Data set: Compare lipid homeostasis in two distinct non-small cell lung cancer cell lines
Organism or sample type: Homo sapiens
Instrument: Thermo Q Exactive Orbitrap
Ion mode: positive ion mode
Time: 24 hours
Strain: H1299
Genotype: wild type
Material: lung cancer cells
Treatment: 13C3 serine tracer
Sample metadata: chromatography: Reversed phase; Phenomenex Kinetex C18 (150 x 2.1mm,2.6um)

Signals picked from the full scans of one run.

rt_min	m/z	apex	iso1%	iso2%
14.53	657.5822	1.8e5	-	-
14.53	511.3975	1.6e5	-	-
14.54	836.6558	8.9e5	51	-
14.54	844.6209	6.2e5	48	-
14.54	847.6235	2.6e5	-	-
14.55	842.6545	1.6e6	23	-
14.55	1177.8315	1.1e6	-	-
14.55	1199.8132	8.4e5	80	50
14.55	909.7890	5.9e5	-	-
14.55	763.5946	2.0e5	-	-
14.56	774.6007	3.3e5	-	-
14.56	771.6546	2.8e5	-	-
14.56	992.7624	2.3e5	-	-
14.56	765.6170	1.9e5	-	-
14.56	775.5436	1.8e5	-	-
14.57	589.4188	5.2e5	105	-
14.57	775.6062	2.8e5	-	-
14.57	811.6418	2.3e5	-	-
14.58	753.5609	1.4e6	-	-
14.58	782.6505	5.9e5	57	-
14.58	922.7868	4.1e5	65	-
14.58	625.5193	2.2e5	-	-
14.58	1178.8349	7.3e5	80	40
14.58	976.7580	5.7e5	46	-
14.58	741.6804	5.2e5	-	-
14.58	643.5299	4.7e5	45	-
14.58	665.5117	4.3e5	41	-
14.58	954.8497	4.1e5	-	-
14.58	580.4133	3.9e5	78	-
14.58	956.7411	3.6e5	-	-
14.58	800.6168	2.8e5	-	-
14.58	623.6189	2.2e5	-	-
14.58	1202.8231	2.1e5	-	-
14.58	592.5664	1.9e5	-	-
14.59	644.5982	1.6e5	-	-
14.60	960.7356	1.3e6	67	43
14.60	774.6290	1.1e6	-	-
14.60	770.6512	5.1e5	-	-
14.60	982.7175	4.0e5	73	36
14.60	624.5013	3.6e5	-	-
